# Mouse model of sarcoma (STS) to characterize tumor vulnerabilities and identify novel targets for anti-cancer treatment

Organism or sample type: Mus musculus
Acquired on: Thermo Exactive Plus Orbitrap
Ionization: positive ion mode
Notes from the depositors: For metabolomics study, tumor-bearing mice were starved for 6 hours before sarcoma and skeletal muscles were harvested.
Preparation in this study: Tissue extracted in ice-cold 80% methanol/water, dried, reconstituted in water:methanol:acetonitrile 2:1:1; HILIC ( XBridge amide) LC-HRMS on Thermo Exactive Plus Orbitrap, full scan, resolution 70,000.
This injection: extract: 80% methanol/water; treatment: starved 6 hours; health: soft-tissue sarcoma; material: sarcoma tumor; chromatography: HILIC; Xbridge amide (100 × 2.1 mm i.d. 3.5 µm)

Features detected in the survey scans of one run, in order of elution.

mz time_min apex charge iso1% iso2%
89.842 4.82 1.6e5 - - -
782.626 4.82 1.1e5 1 46 -
89.954 4.82 5.9e4 - - -
284.295 4.82 5.7e4 - - -
327.008 4.82 5.5e4 - - -
87.174 4.82 4.8e4 - - -
230.248 4.82 4.7e4 - - -
782.665 4.82 4.4e4 1 53 -
255.164 4.82 3.7e4 - - -
81.393 4.82 3.1e4 - - -
377.146 4.82 2.7e4 - - -
782.686 4.82 2.4e4 - - -
103.032 4.82 2.1e4 - - -
246.109 4.84 2.2e5 - - -
372.347 4.84 1.1e5 1 27 -
323.212 4.84 4.2e4 - - -
199.194 4.84 3.3e4 - - -
183.186 4.86 3.9e5 1 11 -
272.186 4.86 1.5e5 - - -
258.149 4.86 4.9e4 - - -
213.091 4.86 4.0e4 - - -
238.147 4.86 3.6e4 - - -
288.290 4.86 2.7e4 - - -
88.076 4.89 4.5e5 - - -
123.055 4.89 1.9e5 - - -
211.633 4.89 9.6e4 2 34 -
422.259 4.89 7.5e4 1 23 -
402.358 4.89 5.0e4 - - -
808.646 4.89 3.3e4 - - -
214.180 4.89 2.7e4 - - -
465.442 4.89 2.5e4 - - -
84.394 4.89 2.4e4 - - -
84.508 4.89 2.2e4 - - -
195.186 4.89 2.2e4 - - -
171.149 4.91 5.0e5 - - -
130.159 4.91 3.7e5 - - -
301.140 4.91 1.0e5 1 14 -
382.228 4.91 2.6e4 - - -
428.374 4.91 2.4e4 - - -
304.300 4.91 2.1e4 - - -
342.264 4.94 6.3e4 1 29 -
212.118 4.94 3.8e4 - - -
215.154 4.94 3.4e4 - - -
144.175 4.94 2.5e4 - - -
240.207 4.96 5.1e5 1 13 -
181.170 4.96 2.1e5 1 11 -
184.181 4.96 1.6e5 - - -
228.098 4.96 4.9e4 - - -
282.218 4.98 1.5e5 1 13 -
159.095 4.98 1.4e5 - - -
246.098 4.98 7.1e4 - - -
144.982 4.98 6.2e4 - - -
302.306 4.98 4.4e4 - - -
157.170 4.98 2.8e4 - - -
182.191 4.98 2.2e4 - - -
171.149 5.01 4.9e5 - - -
226.192 5.01 1.2e5 - - -
223.181 5.01 1.0e5 - - -
258.170 5.01 4.8e4 - - -
398.363 5.01 3.2e4 - - -
225.139 5.03 5.1e5 1 15 -
748.527 5.03 3.8e5 1 46 -
87.063 5.03 3.5e5 - - -
155.154 5.03 3.3e5 - - -
81.394 5.03 2.1e5 - - -
89.842 5.03 2.0e5 - - -
89.954 5.03 9.1e4 - - -
81.506 5.03 7.3e4 - - -
455.189 5.03 5.7e4 - - -
754.536 5.03 4.7e4 1 46 -
817.592 5.03 4.1e4 - - -
195.641 5.03 3.7e4 - - -
387.721 5.03 3.1e4 - - -
87.841 5.03 2.3e4 - - -
740.524 5.05 9.2e4 - - -
175.127 5.05 3.1e4 - - -
218.078 5.08 1.5e5 - - -
782.493 5.08 7.5e4 1 48 -
179.154 5.08 3.9e4 - - -
770.509 5.08 2.9e4 - - -
732.486 5.08 2.7e4 - - -
158.097 5.08 2.5e4 - - -
114.066 5.10 4.1e5 - - -
142.035 5.10 1.3e5 - - -
158.165 5.10 6.7e4 - - -
184.170 5.10 2.2e4 - - -
195.149 5.12 7.0e4 - - -
213.172 5.12 2.6e4 - - -
137.039 5.15 4.5e4 - - -
197.165 5.17 4.8e5 1 13 -
227.175 5.17 1.2e5 1 16 -
144.150 5.17 2.9e4 - - -
283.149 5.17 2.5e4 - - -
240.102 5.19 4.6e5 1 19 -
84.283 5.19 2.7e5 - - -
138.043 5.22 2.0e5 - - -
342.337 5.22 7.1e4 - - -
87.287 5.22 6.1e4 - - -
221.170 5.22 5.3e4 2 37 -
441.332 5.22 3.9e4 - - -
821.529 5.22 2.6e4 - - -
816.590 5.24 8.0e4 - - -
758.456 5.24 2.6e4 - - -
74.096 5.26 1.8e5 - - -
98.975 5.26 1.6e5 - - -
200.176 5.26 3.2e4 - - -
88.076 5.29 4.5e5 - - -
114.091 5.29 2.9e5 - - -
468.441 5.29 2.7e5 1 35 -
291.070 5.29 2.2e5 - - -
758.640 5.29 2.0e5 1 42 -
758.625 5.29 1.7e5 1 42 -
774.543 5.29 1.7e5 1 52 -
87.175 5.29 1.6e5 1 6 -
125.000 5.29 1.5e5 - - -
84.395 5.29 1.5e5 - - -
766.537 5.29 1.4e5 1 46 -
84.508 5.29 1.1e5 - - -
137.041 5.29 1.1e5 - - -
169.134 5.29 8.8e4 - - -
759.599 5.29 7.9e4 - - -
87.287 5.29 6.5e4 - - -
758.661 5.29 6.4e4 1 50 -
110.035 5.29 4.8e4 - - -
119.035 5.29 3.9e4 - - -
758.681 5.29 3.4e4 - - -
269.082 5.29 3.0e4 - - -
189.892 5.29 2.9e4 - - -
176.144 5.29 2.7e4 - - -
138.043 5.31 2.5e5 - - -
156.150 5.31 9.5e4 - - -
137.050 5.31 8.5e4 - - -
192.160 5.31 5.4e4 - - -
784.644 5.31 2.9e4 - - -
137.037 5.31 2.8e4 - - -
316.212 5.31 2.5e4 - - -
137.051 5.35 1.3e5 - - -
89.840 5.35 3.0e4 - - -
292.074 5.35 2.6e4 - - -
137.028 5.35 2.1e4 - - -
537.169 5.38 2.2e5 1 23 -
387.219 5.38 6.6e4 1 10 -
189.641 5.38 6.1e4 - - -
307.044 5.38 5.5e4 - - -
797.527 5.38 4.9e4 1 45 -
185.077 5.38 3.9e4 - - -
270.085 5.38 3.3e4 - - -
846.539 5.38 2.7e4 1 53 -
301.178 5.38 2.2e4 - - -
780.551 5.40 2.9e5 1 52 -
820.583 5.40 1.9e5 1 44 -
716.522 5.40 8.3e4 - - -
144.982 5.40 5.8e4 - - -
559.150 5.40 3.7e4 - - -
146.980 5.40 2.8e4 - - -
85.028 5.40 2.4e4 - - -
137.042 5.42 1.4e5 - - -
137.040 5.42 1.2e5 - - -
137.035 5.42 2.4e4 - - -
84.395 5.44 1.3e5 - - -
796.525 5.44 1.1e5 - - -
87.173 5.44 2.3e4 - - -
114.066 5.47 3.9e5 - - -
137.052 5.47 8.9e4 - - -
137.054 5.47 3.8e4 - - -
770.059 5.47 2.1e4 - - -
818.605 5.49 2.3e5 1 51 -
152.057 5.49 2.0e5 - - -
717.526 5.49 3.9e4 - - -
144.150 5.51 3.8e4 - - -
578.374 5.51 2.7e4 3 64 -
141.139 5.53 2.6e5 1 8 -
304.212 5.53 1.4e5 - - -
788.596 5.53 2.3e4 - - -
433.781 5.56 2.2e4 - - -
382.950 5.56 2.1e4 - - -
114.091 5.58 2.9e5 - - -
158.100 5.58 4.6e4 - - -
247.168 5.58 3.1e4 - - -
578.039 5.58 2.4e4 - - -
152.057 5.60 2.8e5 - - -
139.050 5.60 2.3e5 1 9 -
142.035 5.60 1.8e5 - - -
268.152 5.60 8.0e4 1 18 -
246.157 5.60 5.9e4 - - -
96.922 5.60 3.9e4 - - -
246.183 5.60 3.6e4 - - -
85.028 5.60 3.3e4 - - -
80.948 5.60 3.1e4 - - -
305.215 5.60 2.8e4 - - -
170.154 5.60 2.6e4 - - -
345.204 5.60 2.3e4 - - -
783.633 5.60 2.1e4 - - -
114.893 5.60 2.1e4 - - -
766.574 5.63 4.0e5 1 50 -
724.528 5.63 3.7e5 1 42 -
87.175 5.63 3.0e5 - - -
74.096 5.63 1.8e5 - - -
87.287 5.63 1.2e5 - - -
742.538 5.63 1.0e5 1 49 -
822.540 5.63 3.7e4 - - -
185.165 5.63 3.3e4 - - -
81.289 5.63 2.1e4 - - -
268.104 5.65 3.1e4 - - -
187.097 5.65 3.0e4 - - -
87.398 5.65 2.3e4 - - -
218.067 5.65 2.2e4 - - -
693.563 5.65 2.0e4 - - -
85.029 5.67 3.0e4 - - -
246.160 5.70 6.4e4 - - -
114.066 5.72 3.9e5 - - -
126.066 5.72 2.8e4 - - -
434.032 5.72 2.7e4 - - -
142.035 5.75 1.7e5 - - -
692.559 5.75 4.7e4 - - -
716.559 5.75 3.1e4 1 51 -
171.138 5.75 2.0e4 - - -
720.554 5.77 1.7e5 1 48 -
130.134 5.77 1.3e5 1 8 -
87.174 5.77 7.7e4 - - -
750.543 5.79 3.1e5 - - -
776.558 5.79 5.9e4 - - -
160.133 5.82 6.6e4 - - -
266.139 5.82 5.6e4 - - -
330.060 5.82 2.3e4 - - -
258.109 5.82 2.2e4 - - -
186.160 5.84 2.8e4 - - -
114.066 5.87 3.9e5 - - -
751.546 5.87 1.5e5 - - -
351.100 5.87 3.6e4 - - -
138.055 5.89 9.0e4 - - -
400.379 5.91 5.3e4 1 24 -
158.118 5.91 4.6e4 - - -
777.563 5.91 3.2e4 - - -
722.561 5.91 2.1e4 - - -
146.981 5.94 2.2e4 - - -
142.134 5.96 2.5e5 1 6 4
104.992 5.96 9.7e4 - - -
136.940 5.96 7.4e4 - - -
186.996 5.96 5.3e4 - - -
209.105 5.96 4.7e4 - - -
202.970 5.96 4.0e4 - - -
120.966 5.96 2.9e4 - - -
218.943 5.96 2.8e4 - - -
260.928 5.96 2.1e4 - - -
114.066 5.99 3.8e5 - - -
221.170 5.99 8.0e4 2 25 -
162.128 5.99 2.7e4 - - -
129.139 5.99 2.3e4 - - -
752.555 6.01 5.7e4 - - -
441.333 6.01 2.3e4 - - -
300.947 6.04 3.4e4 - - -
274.165 6.06 2.8e4 - - -
131.064 6.09 4.8e4 - - -
246.206 6.14 2.7e4 - - -
746.570 6.16 4.1e5 1 48 13
742.575 6.16 2.5e5 1 44 -
796.583 6.16 1.9e5 1 48 -
718.574 6.16 1.5e5 - - -
822.598 6.16 5.3e4 1 48 -
85.398 6.16 3.0e4 - - -
700.528 6.19 4.4e4 1 51 -
143.129 6.19 2.3e4 - - -
88.289 6.19 2.3e4 - - -
753.560 6.19 2.1e4 - - -
860.616 6.21 3.3e4 - - -
820.621 6.29 8.3e4 1 56 -
719.578 6.29 7.7e4 - - -
726.541 6.29 7.6e4 - - -
92.733 6.29 3.8e4 - - -
809.650 6.31 3.9e4 - - -
349.082 6.31 3.9e4 - - -
179.132 6.31 3.2e4 - - -
813.610 6.31 2.9e4 - - -
366.976 6.33 2.2e4 - - -
178.126 6.36 2.1e4 - - -
244.154 6.38 2.2e5 1 16 -
84.509 6.38 6.1e4 - - -
92.733 6.38 3.9e4 - - -
81.618 6.38 3.4e4 - - -
120.075 6.38 3.3e4 - - -
113.048 6.38 2.4e4 - - -
744.590 6.41 4.0e5 1 45 7
792.553 6.41 3.8e5 1 49 18
772.585 6.41 3.7e5 1 49 14
487.179 6.41 1.6e5 1 21 -
798.594 6.41 3.5e4 - - -
90.066 6.41 3.2e4 - - -
92.844 6.41 2.1e4 - - -
111.092 6.43 3.1e5 1 8 -
770.602 6.43 1.7e5 1 42 -
266.075 6.43 1.2e5 1 11 -
342.073 6.43 3.5e4 - - -
727.547 6.43 3.0e4 - - -
95.024 6.43 2.1e4 - - -
705.583 6.43 2.1e4 - - -
768.553 6.45 6.0e4 - - -
184.064 6.45 5.2e4 - - -
282.049 6.45 3.2e4 - - -
190.047 6.45 2.1e4 - - -
745.623 6.48 2.3e4 1 45 -
88.076 6.50 5.0e5 - - -
284.973 6.52 9.1e4 - - -
268.999 6.52 8.6e4 - - -
120.076 6.52 7.5e4 - - -
81.618 6.52 5.8e4 - - -
81.730 6.52 2.2e4 - - -
146.060 6.54 2.8e5 1 11 -
144.081 6.54 8.5e4 - - -
235.093 6.54 5.2e4 - - -
120.075 6.54 4.6e4 - - -
84.620 6.54 3.8e4 - - -
170.060 6.54 3.3e4 - - -
85.028 6.54 2.6e4 - - -
166.077 6.56 4.7e4 - - -
122.087 6.56 4.4e4 - - -
131.049 6.59 1.9e5 - - -
159.092 6.59 1.0e5 - - -
205.087 6.59 4.1e4 - - -
217.082 6.59 2.7e4 - - -
149.060 6.61 1.9e5 1 9 -
118.065 6.61 1.8e5 - - -
116.118 6.61 1.4e5 - - -
107.049 6.61 9.8e4 - - -
167.084 6.61 7.7e4 - - -
127.123 6.61 7.3e4 - - -
400.172 6.61 5.3e4 - - -
92.733 6.61 3.3e4 - - -
79.054 6.61 2.9e4 - - -
102.046 6.61 2.2e4 - - -
93.070 6.63 5.6e4 - - -
155.045 6.63 2.9e4 - - -
114.091 6.65 3.3e5 - - -
124.024 6.65 3.0e5 - - -
91.054 6.65 1.4e5 - - -
227.079 6.65 1.3e5 1 13 -
166.079 6.65 1.2e5 - - -
166.094 6.65 1.1e5 - - -
132.096 6.65 9.1e4 - - -
209.056 6.65 7.0e4 - - -
185.140 6.65 3.6e4 - - -
769.557 6.65 3.5e4 - - -
848.556 6.65 2.8e4 - - -
119.073 6.65 2.5e4 - - -
208.170 6.65 2.1e4 - - -
257.075 6.67 3.0e5 1 10 -
736.576 6.67 1.9e5 1 20 -
273.049 6.67 1.8e5 1 10 -
84.509 6.67 1.2e5 - - -
256.097 6.67 5.4e4 - - -
366.187 6.67 4.6e4 - - -
209.092 6.67 4.2e4 - - -
84.620 6.67 4.1e4 - - -
120.087 6.67 3.8e4 - - -
173.081 6.67 3.0e4 - - -
245.077 6.69 1.2e5 1 15 -
254.136 6.69 9.5e4 - - -
210.050 6.69 7.6e4 - - -
233.151 6.69 6.8e4 - - -
166.096 6.69 3.8e4 - - -
788.609 6.69 3.1e4 - - -
253.119 6.69 2.5e4 - - -
165.051 6.71 3.9e5 - - -
137.046 6.71 3.7e5 - - -
169.134 6.71 2.0e5 1 11 -
211.144 6.71 8.9e4 - - -
85.029 6.71 7.0e4 - - -
260.186 6.71 4.3e4 - - -
238.094 6.71 4.0e4 - - -
248.077 6.71 3.7e4 - - -
132.052 6.71 3.2e4 - - -
144.139 6.71 2.7e4 - - -
134.027 6.71 2.4e4 - - -
337.143 6.71 2.2e4 - - -
243.053 6.73 5.5e4 - - -
274.274 6.73 4.8e4 - - -
264.054 6.73 3.0e4 - - -
283.033 6.75 1.3e5 - - -
856.582 6.75 7.2e4 1 52 -
546.333 6.75 4.0e4 - - -
872.556 6.75 3.0e4 1 49 -
226.180 6.75 2.3e4 - - -
795.569 6.75 2.1e4 - - -
756.552 6.78 1.2e5 1 47 -
203.139 6.78 1.1e5 - - -
286.115 6.78 8.2e4 - - -
314.092 6.78 6.0e4 - - -
87.093 6.78 4.6e4 - - -
416.261 6.78 4.4e4 - - -
772.528 6.78 4.1e4 1 49 -
172.145 6.78 4.0e4 - - -
578.442 6.78 3.1e4 1 53 -
301.143 6.78 2.9e4 - - -
335.128 6.78 2.7e4 - - -
268.141 6.78 2.5e4 - - -
204.042 6.78 2.4e4 - - -
450.245 6.78 2.2e4 - - -
466.223 6.78 2.2e4 - - -
288.076 6.78 2.2e4 - - -
101.107 6.80 1.7e5 - - -
